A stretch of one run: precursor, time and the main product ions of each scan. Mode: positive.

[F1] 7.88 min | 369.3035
140.0661 (59), 191.0860 (55), 246.0795 (62), 255.0519 (59), 301.1721 (100), 301.2171 (47), 307.1529 (57), 308.3226 (55), 323.0753 (50), 333.2026 (61), 340.0935 (61), 345.2146 (46), 350.2751 (34), 367.2560 (33)

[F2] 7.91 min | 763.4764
220.9290 (10), 222.1181 (9), 228.0723 (8), 268.0992 (12), 326.2239 (9), 388.2643 (9), 405.2704 (9), 467.2033 (9), 490.8864 (10), 492.8955 (12), 575.3069 (10), 603.3482 (10), 636.3686 (10), 650.3758 (100), 651.3819 (46), 696.7454 (9), 705.0391 (10), 737.3099 (9)

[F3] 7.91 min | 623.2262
277.1732 (9), 330.8669 (6), 369.2957 (100), 370.3003 (23), 426.2079 (7), 464.1429 (8), 465.1393 (13), 477.1496 (8), 492.1255 (8), 493.1096 (8), 494.1450 (7), 495.1498 (7), 508.1811 (7), 533.1422 (6), 549.1724 (7), 564.1761 (7), 594.1762 (7), 595.2305 (7)

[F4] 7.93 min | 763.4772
137.0206 (5), 278.1689 (6), 334.2131 (5), 370.2996 (5), 424.8908 (6), 431.2626 (6), 475.1742 (5), 486.8815 (5), 538.2451 (9), 588.9686 (6), 592.8101 (5), 599.2874 (5), 636.3682 (8), 650.3746 (100), 650.4689 (5), 651.3776 (25), 652.4005 (7), 761.4534 (6)

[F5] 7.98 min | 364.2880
136.9625 (55), 158.9635 (38), 223.1726 (59), 226.9485 (91), 227.0457 (45), 285.0998 (43), 287.3087 (44), 291.1335 (45), 299.1723 (42), 300.9133 (44), 315.1647 (41), 320.0881 (43), 325.1287 (42), 341.2251 (41), 343.2318 (67), 362.1700 (55), 362.2338 (100)

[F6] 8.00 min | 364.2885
129.0508 (91), 147.1010 (84), 158.9668 (87), 168.0074 (82), 211.1452 (73), 221.0987 (67), 226.9568 (100), 235.1233 (69), 236.1621 (69), 253.0676 (75), 311.1279 (76), 315.2772 (78), 335.6663 (86), 342.6820 (95), 343.1796 (91), 347.2881 (73), 350.1165 (75), 362.2325 (82)

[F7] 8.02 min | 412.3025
135.1157 (5), 156.1138 (5), 204.1108 (4), 208.9447 (4), 213.1197 (4), 275.0840 (4), 283.2545 (5), 287.2042 (4), 288.9168 (4), 295.1820 (4), 368.8671 (4), 371.1672 (9), 376.3170 (100), 377.3167 (20), 378.4197 (4), 390.7101 (4), 391.7455 (5), 393.3167 (4)

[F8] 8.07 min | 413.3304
105.0698 (6), 167.1161 (6), 191.1355 (7), 207.1359 (8), 254.2800 (6), 310.9141 (7), 332.2042 (6), 346.0027 (7), 346.8918 (6), 375.3514 (8), 376.3165 (100), 377.3214 (40), 378.3207 (6), 385.2331 (6), 391.7021 (7), 392.2653 (6), 394.7091 (9), 411.2534 (9)

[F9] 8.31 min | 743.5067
204.1076 (11), 226.9539 (16), 234.1089 (22), 322.8604 (10), 338.9050 (12), 346.1542 (10), 376.3157 (10), 377.3326 (11), 383.8784 (10), 419.3244 (10), 598.7659 (10), 616.3895 (100), 617.3979 (64), 618.4011 (20), 629.4192 (10), 631.4064 (16), 631.7011 (10), 741.4745 (31)

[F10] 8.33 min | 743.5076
234.1093 (8), 278.1694 (7), 387.2611 (10), 504.2684 (5), 505.2828 (5), 519.3333 (10), 616.3267 (5), 616.3917 (100), 617.3901 (58), 618.3963 (7), 619.3952 (6), 629.4194 (9), 631.4321 (5), 649.2305 (5), 692.2928 (5), 714.0154 (6), 720.2300 (5), 741.4792 (9)

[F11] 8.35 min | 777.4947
165.1286 (22), 197.1119 (29), 226.9474 (32), 238.9485 (22), 264.9595 (25), 346.2779 (21), 358.9698 (25), 428.1800 (22), 492.9011 (22), 572.8150 (25), 577.4832 (25), 613.1086 (22), 639.1191 (21), 650.3748 (100), 651.3785 (25), 652.3974 (25), 739.4868 (22), 775.4810 (25)

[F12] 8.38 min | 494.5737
113.0590 (61), 195.1164 (62), 220.9283 (61), 229.1386 (76), 251.1676 (59), 287.0432 (56), 288.9200 (77), 292.9076 (62), 293.2916 (51), 327.0707 (58), 333.1640 (55), 419.2247 (51), 424.9206 (83), 455.0419 (63), 455.3222 (51), 477.1308 (70), 491.3252 (63), 492.7424 (100)

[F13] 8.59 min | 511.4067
134.0686 (25), 179.1454 (25), 218.1260 (31), 220.1678 (26), 226.9538 (51), 297.2166 (28), 327.1847 (26), 337.2734 (27), 342.1817 (30), 353.2691 (35), 379.2874 (25), 393.7175 (25), 395.7303 (27), 400.6750 (37), 409.2922 (100), 410.2954 (29), 508.5803 (65), 508.6887 (25)

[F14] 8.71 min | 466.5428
159.1222 (55), 211.1021 (49), 240.2726 (49), 241.0846 (60), 243.2962 (55), 271.1598 (56), 277.0515 (52), 294.2491 (57), 313.1925 (62), 347.1811 (64), 381.1928 (69), 393.8596 (49), 399.2061 (49), 423.2344 (100), 423.2794 (49), 432.1911 (51), 449.0734 (58), 463.3076 (73)

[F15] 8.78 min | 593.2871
163.0067 (41), 174.1193 (37), 251.0905 (43), 361.3326 (41), 366.9079 (42), 431.1882 (39), 441.1824 (33), 460.2266 (33), 515.2536 (34), 523.6592 (39), 529.0016 (39), 533.2521 (100), 537.7489 (37), 538.2937 (34), 549.7927 (36), 576.4669 (45), 582.8016 (33), 590.4035 (46)

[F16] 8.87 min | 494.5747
133.0887 (24), 144.1829 (28), 208.2060 (36), 226.9488 (31), 235.1329 (25), 242.2810 (43), 243.2917 (28), 249.1427 (25), 284.2671 (25), 284.8849 (25), 288.9207 (100), 293.0828 (32), 327.1236 (29), 340.2957 (29), 373.6801 (29), 430.9015 (41), 490.3403 (29), 492.3477 (30)

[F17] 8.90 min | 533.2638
119.0857 (9), 223.1219 (9), 263.1218 (12), 270.2330 (9), 441.2195 (9), 471.2430 (9), 500.2218 (24), 501.2259 (19), 505.2599 (14), 506.2598 (10), 515.2404 (100), 516.2439 (53), 517.2418 (9), 518.2369 (12), 530.5362 (24), 531.2755 (11), 531.3804 (9), 531.5308 (11)

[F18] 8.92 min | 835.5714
153.1290 (15), 208.1052 (11), 226.9436 (14), 261.0433 (13), 290.1671 (30), 301.2148 (17), 305.0878 (11), 306.1769 (15), 309.1758 (14), 387.1870 (61), 526.2865 (100), 527.2889 (26), 528.2941 (14), 568.3745 (15), 696.4503 (37), 697.4532 (22), 698.4641 (13), 803.5236 (18)

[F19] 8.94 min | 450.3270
107.0847 (18), 127.1451 (15), 187.1363 (13), 243.9328 (14), 259.0211 (18), 266.2780 (25), 292.1936 (14), 317.2001 (14), 325.2753 (14), 345.1957 (15), 347.1807 (14), 368.3086 (16), 369.3177 (15), 390.2945 (100), 391.2991 (22), 427.2520 (14), 448.3814 (18), 448.5455 (11)

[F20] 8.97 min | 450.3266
139.0362 (17), 149.0580 (16), 193.0802 (15), 193.1134 (13), 209.1401 (14), 252.8790 (15), 266.2797 (27), 267.2865 (14), 308.2916 (11), 339.2570 (15), 371.1561 (16), 384.2648 (16), 390.2977 (100), 390.6594 (16), 391.3046 (22), 391.3669 (17), 448.3311 (16), 448.7779 (16)

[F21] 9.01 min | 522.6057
127.0266 (68), 170.1092 (76), 186.1090 (78), 240.1403 (70), 257.1481 (85), 270.3254 (98), 316.1976 (68), 316.2401 (75), 320.8723 (86), 322.1500 (83), 323.1224 (80), 334.0392 (85), 353.1144 (83), 388.8573 (68), 453.9800 (81), 489.3011 (100), 520.2823 (81), 520.6774 (73)

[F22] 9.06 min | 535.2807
125.0599 (24), 407.2228 (20), 433.2000 (28), 433.2369 (27), 434.2425 (59), 435.2501 (79), 436.2541 (47), 447.2161 (48), 458.2509 (23), 463.2841 (20), 493.3216 (20), 498.2736 (22), 506.2373 (38), 507.2739 (100), 508.2795 (38), 509.2749 (45), 515.2375 (62), 533.2533 (61)

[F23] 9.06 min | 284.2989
95.0874 (88), 121.0965 (80), 186.1873 (78), 191.1766 (76), 245.1591 (100), 254.8991 (78), 266.1877 (86), 282.2234 (76)

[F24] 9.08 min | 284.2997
89.0777 (96), 102.0841 (75), 125.0960 (79), 139.1089 (68), 145.0012 (63), 158.1556 (82), 188.1041 (100), 190.1241 (77), 193.0553 (63), 200.2025 (86), 212.9044 (66), 214.2162 (63), 247.2484 (70), 260.1725 (66), 265.8611 (80), 268.2896 (86), 282.2796 (96), 282.3203 (73)

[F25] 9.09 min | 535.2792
109.1002 (22), 159.1145 (22), 216.9281 (24), 250.1707 (22), 253.0626 (25), 281.1744 (23), 290.3018 (23), 337.2692 (24), 433.1994 (32), 434.2415 (40), 436.2593 (23), 447.2094 (94), 448.2284 (32), 461.2293 (24), 463.2451 (22), 504.2850 (23), 506.2416 (30), 533.2553 (100)

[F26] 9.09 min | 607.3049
195.0738 (20), 197.0665 (23), 220.1735 (29), 306.2743 (20), 417.1672 (22), 430.9049 (22), 452.3520 (25), 462.2243 (25), 472.8948 (21), 491.2390 (33), 526.8984 (22), 533.2518 (100), 534.2592 (79), 535.2667 (82), 541.4064 (25), 572.3340 (26), 594.1968 (20), 604.4192 (20)

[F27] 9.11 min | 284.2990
102.0871 (70), 116.1050 (64), 137.1302 (100), 150.1536 (84), 195.1240 (73), 200.1986 (79), 215.8800 (68), 242.2604 (68), 282.2706 (68)

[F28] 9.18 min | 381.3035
99.9857 (91), 159.0899 (95), 162.9845 (73), 164.1503 (76), 190.9131 (81), 208.2034 (81), 279.2728 (83), 299.8376 (71), 301.1452 (61), 313.2037 (61), 338.3567 (71), 377.4026 (61), 379.2176 (71), 379.2880 (100)

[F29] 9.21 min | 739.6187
117.0703 (7), 147.0629 (7), 158.9795 (7), 218.0823 (7), 259.9325 (8), 285.1844 (7), 365.1235 (7), 381.2955 (100), 381.4464 (8), 382.3002 (28), 382.3427 (7), 383.3080 (11), 433.2811 (8), 468.8969 (7), 469.7938 (8), 553.3428 (8), 736.5017 (9), 737.4881 (9)

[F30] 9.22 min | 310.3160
109.0982 (29), 111.1164 (23), 114.0910 (25), 125.0963 (24), 135.1165 (28), 149.1283 (31), 153.1256 (41), 156.1389 (21), 158.9590 (20), 163.1500 (31), 184.1651 (28), 198.1797 (20), 226.2202 (23), 254.2472 (33), 268.2604 (22), 275.2736 (100), 293.2819 (99), 294.2855 (49)

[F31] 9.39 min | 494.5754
135.0499 (31), 195.0407 (31), 226.9501 (100), 234.1025 (30), 242.2835 (49), 258.1191 (27), 263.1187 (27), 270.3144 (34), 357.1500 (26), 362.9243 (25), 363.3339 (32), 378.8264 (29), 381.2923 (70), 382.3024 (29), 432.8331 (27), 482.7366 (41), 489.8072 (44), 492.5477 (90)

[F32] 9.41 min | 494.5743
177.1055 (27), 180.0925 (26), 198.0768 (39), 209.0772 (33), 211.1342 (31), 226.9508 (100), 251.1701 (26), 269.2985 (25), 277.1579 (30), 319.2166 (25), 356.1879 (32), 356.9057 (35), 381.3067 (46), 382.2005 (26), 430.9141 (32), 473.2855 (37), 489.8030 (47), 492.5465 (35)

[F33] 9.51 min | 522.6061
186.8776 (40), 189.0798 (41), 229.0711 (53), 270.3112 (100), 337.2361 (37), 385.1741 (38), 385.2288 (42), 388.8432 (51), 441.2369 (42), 464.5352 (50), 468.7615 (39), 478.5335 (38), 484.2060 (41), 489.8125 (59), 520.3444 (39), 520.3943 (66), 520.5033 (38), 520.5764 (50)

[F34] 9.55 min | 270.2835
109.1006 (49), 135.0085 (82), 137.1328 (48), 148.9734 (65), 189.9994 (100), 245.9396 (61), 251.2019 (45), 267.2598 (50), 268.2596 (48)

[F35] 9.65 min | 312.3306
210.1892 (53), 229.1166 (52), 235.1266 (53), 242.2820 (58), 247.0671 (53), 267.1174 (49), 274.8890 (66), 296.3010 (66), 310.3123 (100)

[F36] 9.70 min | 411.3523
158.1049 (94), 166.1660 (94), 232.1762 (79), 263.0546 (75), 346.0518 (77), 371.1650 (100)

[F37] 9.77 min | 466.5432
175.1059 (63), 184.2076 (71), 211.0732 (59), 226.9467 (66), 243.2777 (81), 272.1703 (63), 277.1642 (68), 311.7642 (61), 316.2398 (61), 332.9267 (64), 403.1649 (71), 430.9013 (81), 447.5017 (59), 456.4084 (76), 463.2799 (100), 464.2744 (85), 464.4674 (76)

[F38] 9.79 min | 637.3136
226.9493 (35), 430.9085 (19), 459.2178 (36), 473.2261 (21), 485.2432 (13), 498.8964 (16), 500.2178 (17), 503.2438 (19), 559.2675 (100), 560.2700 (62), 561.2718 (28), 587.2558 (22), 588.2688 (27), 619.2828 (17), 620.2861 (19), 620.3410 (14), 634.4481 (12), 635.4763 (14)

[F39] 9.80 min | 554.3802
117.0485 (53), 197.1254 (73), 215.1788 (66), 226.9557 (54), 258.1349 (53), 312.3197 (61), 323.2079 (54), 352.8992 (66), 380.7812 (70), 421.9048 (60), 437.3789 (71), 451.3117 (51), 507.3698 (64), 529.3736 (54), 543.8829 (100), 551.6235 (84), 551.9052 (57), 552.8782 (60)

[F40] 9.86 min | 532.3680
145.0975 (68), 158.9694 (74), 197.1257 (71), 226.9500 (77), 314.9286 (66), 324.0679 (78), 335.2046 (83), 350.7288 (66), 386.3952 (82), 417.9088 (66), 425.4904 (66), 430.9211 (75), 435.3467 (86), 485.4612 (75), 529.3759 (86), 530.3682 (100), 530.4138 (69), 530.5247 (88)

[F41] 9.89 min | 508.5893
97.0248 (69), 166.0815 (84), 188.0967 (100), 226.9504 (92), 227.0494 (72), 256.2971 (75), 270.2503 (78), 271.0198 (75), 302.1792 (69), 371.1576 (100), 397.2145 (75), 410.4809 (71), 442.8711 (76), 451.7995 (96), 464.5224 (69), 471.1023 (76), 492.5542 (69), 504.8057 (84)

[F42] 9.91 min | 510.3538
226.9497 (6), 242.9270 (7), 246.0734 (6), 256.2694 (10), 284.2938 (6), 329.1569 (7), 380.2803 (8), 411.6614 (6), 465.2612 (7), 481.8228 (6), 499.3588 (6), 499.8520 (7), 507.3429 (8), 507.8740 (7), 508.3655 (7), 508.4014 (7), 508.5797 (100), 508.6761 (8)

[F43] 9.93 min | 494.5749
205.9060 (34), 226.9488 (100), 227.1295 (28), 251.8262 (41), 254.2546 (33), 270.3189 (28), 362.9167 (55), 372.9683 (28), 375.2704 (30), 381.2964 (55), 410.8943 (30), 455.7748 (36), 478.3529 (29), 479.7583 (29), 490.8203 (30), 491.1982 (30), 491.4819 (34), 492.5445 (91)

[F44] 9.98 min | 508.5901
132.8498 (85), 184.8806 (78), 217.0394 (70), 239.2492 (83), 248.0377 (89), 252.8758 (72), 303.1786 (85), 320.2979 (80), 361.3556 (83), 374.8732 (74), 413.1160 (70), 443.1876 (76), 449.4147 (83), 457.4077 (96), 465.7674 (83), 489.8020 (74), 506.5640 (100), 506.9568 (74)

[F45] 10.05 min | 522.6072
111.1180 (36), 184.8841 (37), 226.9547 (48), 252.8734 (46), 268.3001 (41), 270.3163 (69), 282.2844 (35), 321.8644 (52), 369.1621 (36), 372.7424 (36), 483.2208 (37), 485.1278 (35), 486.7512 (40), 519.3370 (43), 519.5565 (36), 520.4764 (58), 520.5801 (100), 520.6346 (35)

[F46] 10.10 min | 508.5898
114.0875 (63), 226.9532 (100), 238.9036 (61), 256.2969 (63), 258.2730 (55), 278.1963 (66), 306.8884 (57), 307.2828 (61), 307.9286 (55), 337.8590 (59), 343.0961 (61), 353.8145 (55), 360.9937 (53), 371.1573 (57), 374.9052 (81), 493.4488 (54), 506.3402 (55), 506.5640 (92)

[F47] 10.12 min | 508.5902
158.0724 (63), 170.9541 (74), 227.1392 (60), 256.2969 (54), 284.2878 (66), 288.9140 (53), 308.8863 (57), 357.1468 (78), 371.1664 (66), 374.9015 (57), 440.7538 (62), 469.8068 (63), 475.3060 (76), 488.3731 (69), 489.8037 (68), 505.3421 (100), 505.4122 (99), 506.4245 (91)

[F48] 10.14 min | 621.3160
113.0587 (9), 146.1188 (11), 148.1208 (11), 277.2276 (9), 368.2409 (9), 433.2248 (14), 461.2353 (13), 475.4097 (10), 536.3256 (10), 551.3824 (9), 555.9861 (11), 561.2845 (11), 562.2875 (15), 583.4092 (10), 583.9044 (11), 594.2786 (10), 619.4149 (11), 621.3093 (100)

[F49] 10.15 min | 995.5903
132.9879 (11), 155.0811 (10), 211.1371 (12), 226.9573 (29), 279.0765 (10), 339.1624 (14), 389.8533 (10), 438.2749 (11), 450.9192 (10), 477.2319 (12), 479.2580 (10), 522.5960 (100), 523.5973 (56), 524.6106 (23), 724.3939 (16), 739.7563 (11), 768.3806 (28), 769.3906 (14)

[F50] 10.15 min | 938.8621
139.0318 (6), 140.0687 (6), 185.1139 (7), 226.9468 (10), 257.1545 (7), 310.9486 (7), 333.8102 (6), 352.1651 (8), 466.5332 (100), 467.5329 (26), 522.5931 (10), 523.6102 (8), 578.8511 (6), 634.8820 (6), 716.4168 (7), 725.9147 (6), 908.6872 (7), 934.6280 (9)

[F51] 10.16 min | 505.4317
158.9593 (76), 169.0776 (80), 184.8886 (84), 256.3030 (84), 273.1467 (71), 284.3211 (76), 301.1727 (80), 320.8653 (71), 335.2335 (74), 337.1860 (76), 367.1761 (71), 388.8460 (65), 401.7878 (100), 416.7740 (84), 465.2103 (92), 473.3419 (74), 502.4599 (80), 502.6830 (98)

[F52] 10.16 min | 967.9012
158.9568 (4), 219.0945 (4), 226.9516 (8), 354.9120 (4), 388.8558 (4), 414.2991 (4), 493.5412 (5), 493.6562 (4), 494.5654 (58), 495.2988 (100), 495.5686 (28), 496.3030 (23), 496.5746 (6), 497.3096 (5), 513.3083 (5), 623.7592 (4), 958.6802 (4), 967.9022 (5)

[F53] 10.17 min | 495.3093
152.0697 (22), 226.9506 (100), 242.8779 (21), 270.3205 (52), 314.0215 (22), 362.9244 (55), 363.2093 (21), 390.1917 (23), 459.3054 (22), 469.8369 (22), 473.7927 (25), 483.7875 (22), 490.9098 (24), 492.2469 (24), 492.4085 (27), 492.5447 (23), 492.8565 (25), 493.5468 (27)

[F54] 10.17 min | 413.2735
171.0009 (49), 179.1405 (39), 189.0094 (46), 281.2788 (40), 289.1136 (45), 301.1363 (50), 302.1464 (64), 334.2761 (40), 352.8268 (53), 395.3590 (73), 395.4144 (40), 398.2850 (49), 410.4695 (100), 411.3111 (38), 411.4722 (95)

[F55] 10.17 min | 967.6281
211.2038 (3), 226.9565 (6), 301.1778 (4), 417.2621 (4), 431.9274 (3), 438.1836 (3), 493.5637 (7), 494.5647 (77), 494.6929 (3), 495.2991 (100), 495.5673 (29), 496.3022 (35), 496.5645 (4), 497.3096 (7), 536.3291 (3), 692.8415 (4), 842.5195 (3), 873.6813 (3)

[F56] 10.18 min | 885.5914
158.9669 (6), 189.0121 (6), 226.9507 (16), 308.1906 (6), 325.0970 (7), 410.4741 (11), 411.4638 (9), 413.2683 (33), 414.2691 (19), 415.2704 (6), 437.2009 (7), 494.5649 (28), 495.3001 (100), 495.5650 (20), 496.3024 (46), 496.5643 (7), 497.3127 (6), 885.5819 (10)

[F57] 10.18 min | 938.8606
151.1066 (6), 211.2038 (6), 285.1676 (6), 315.0911 (6), 362.9301 (10), 368.9137 (6), 400.7993 (7), 413.2509 (8), 452.2349 (6), 466.5331 (100), 467.5406 (64), 468.5426 (14), 491.1656 (6), 523.5977 (6), 634.8851 (6), 702.8708 (9), 760.7232 (6), 803.8734 (7)

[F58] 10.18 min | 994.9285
226.9467 (9), 294.9330 (6), 359.7015 (7), 362.9275 (5), 412.2885 (5), 473.3423 (5), 477.2243 (7), 496.2913 (5), 515.2874 (6), 520.5793 (7), 522.5943 (100), 523.5980 (40), 524.6000 (14), 524.6776 (5), 714.3640 (10), 719.8576 (5), 768.3822 (15), 769.3708 (5)

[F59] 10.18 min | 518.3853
173.1418 (20), 226.9499 (20), 239.2100 (19), 270.3122 (34), 305.1314 (23), 311.2063 (19), 361.1912 (77), 362.9552 (27), 380.8402 (21), 417.2562 (28), 418.2547 (35), 451.3634 (22), 473.3177 (100), 473.5545 (21), 474.3210 (44), 515.3494 (26), 516.3474 (36), 516.5108 (34)

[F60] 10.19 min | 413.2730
109.1006 (9), 147.9478 (5), 159.1171 (5), 161.1301 (5), 189.0205 (6), 201.1677 (6), 236.2428 (5), 280.9988 (5), 284.8084 (5), 301.1442 (11), 301.1732 (7), 381.3380 (5), 395.3594 (7), 410.2466 (5), 410.4679 (16), 411.3097 (7), 411.4720 (18), 413.2677 (100)

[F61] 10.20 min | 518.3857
90.9760 (17), 158.9651 (18), 162.9060 (19), 229.0542 (16), 240.9032 (17), 268.3070 (18), 270.3130 (24), 305.1353 (16), 361.1944 (27), 381.2914 (17), 404.9185 (20), 417.3683 (16), 447.9032 (17), 451.3761 (100), 451.4358 (18), 452.3780 (62), 473.3558 (17), 515.3810 (25)

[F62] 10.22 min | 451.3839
178.9966 (42), 211.2037 (27), 381.2892 (40), 413.2605 (100), 426.2419 (32), 426.3405 (32), 448.4671 (28), 449.3221 (28), 449.4962 (35)

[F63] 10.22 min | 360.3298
158.9621 (100), 226.9493 (51), 243.0298 (39), 342.2996 (33)

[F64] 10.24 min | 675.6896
121.1011 (5), 142.1201 (4), 180.1431 (4), 194.1910 (4), 195.1685 (5), 225.1244 (4), 226.9522 (6), 240.2619 (4), 255.2555 (4), 282.2738 (4), 303.3035 (6), 321.3127 (7), 338.3397 (100), 339.3422 (25), 340.3438 (6), 467.5652 (4), 472.9040 (4), 644.4216 (4)

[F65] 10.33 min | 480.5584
162.1010 (68), 184.0805 (77), 191.2152 (91), 228.2617 (79), 252.9076 (70), 256.2961 (70), 265.2664 (66), 268.3027 (83), 299.9264 (87), 320.8646 (98), 336.3123 (75), 365.2442 (77), 379.2677 (100), 437.0789 (72), 477.1591 (70), 478.5365 (66), 478.5732 (68)

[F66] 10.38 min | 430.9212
109.1003 (11), 158.9613 (17), 164.9823 (7), 180.9640 (8), 226.9493 (100), 227.9544 (9), 252.8664 (7), 296.7191 (9), 311.2909 (10), 320.8717 (8), 428.2993 (9), 429.3132 (17)

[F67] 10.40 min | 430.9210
50.9649 (8), 158.9635 (8), 176.1160 (6), 226.8296 (5), 226.9502 (100), 227.9521 (7), 294.9466 (12), 320.8587 (6), 335.3167 (6), 362.9292 (10), 394.2426 (10), 415.7499 (7), 427.2976 (5), 428.3072 (5), 429.2376 (6), 429.2721 (6), 429.3128 (10)

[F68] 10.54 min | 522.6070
127.1479 (39), 184.8900 (44), 217.9267 (25), 219.1713 (31), 252.8830 (33), 256.2237 (27), 270.3122 (32), 285.2954 (24), 298.9251 (25), 320.8600 (36), 388.8460 (27), 389.8498 (31), 398.0150 (36), 438.8214 (28), 456.8472 (28), 475.2322 (34), 520.2466 (30), 520.5773 (100)

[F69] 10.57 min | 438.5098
167.0323 (56), 275.1009 (51), 281.2921 (51), 292.1877 (52), 368.8829 (56), 370.0383 (47), 371.1581 (100), 436.3397 (49), 436.3771 (49), 436.4926 (32)

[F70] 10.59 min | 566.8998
111.0786 (9), 158.9622 (15), 226.9505 (100), 227.9535 (9), 278.1872 (11), 294.9356 (33), 362.9253 (40), 363.9280 (9), 364.9460 (9), 366.9029 (11), 430.9140 (22), 447.2767 (9), 480.2844 (11), 499.8953 (10), 563.3030 (12), 564.0187 (9), 564.3079 (42), 565.3114 (18)

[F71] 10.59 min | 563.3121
90.9752 (19), 114.0517 (16), 119.0885 (18), 155.1388 (19), 158.9617 (100), 226.9513 (100), 294.9378 (25), 362.9297 (34), 430.9110 (47), 435.2568 (23), 436.2580 (17), 461.2366 (26), 535.2686 (29), 535.3062 (38), 536.2736 (22), 539.3325 (16), 561.3512 (27), 561.5068 (19)

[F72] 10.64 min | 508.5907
171.0688 (85), 209.1035 (58), 226.9483 (100), 238.8994 (50), 256.2589 (68), 256.2993 (89), 298.3441 (47), 301.1689 (45), 306.8931 (42), 325.8011 (67), 369.8895 (57), 398.1663 (72), 420.7704 (49), 492.5510 (53), 500.8248 (58), 505.3339 (42), 506.3297 (76)

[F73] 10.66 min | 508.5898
140.1067 (47), 151.1435 (42), 235.9094 (43), 256.2558 (52), 256.2962 (100), 260.8804 (42), 305.1099 (43), 371.1577 (47), 381.2914 (43), 414.7700 (46), 430.9027 (56), 439.3806 (62), 440.3616 (45), 471.7939 (52), 475.8131 (51), 505.3815 (55), 506.4842 (69), 506.5669 (43)

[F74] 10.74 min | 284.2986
95.0839 (69), 204.8684 (65), 230.8650 (75), 243.8866 (58), 256.1537 (100), 266.2797 (69), 268.2874 (71)

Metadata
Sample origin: Cyanobacteria
MS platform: maXis
Preparation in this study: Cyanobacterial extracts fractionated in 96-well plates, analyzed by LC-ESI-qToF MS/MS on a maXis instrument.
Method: LC-ESI-qToF MS/MS, maXis
Project: Cyanobacteria
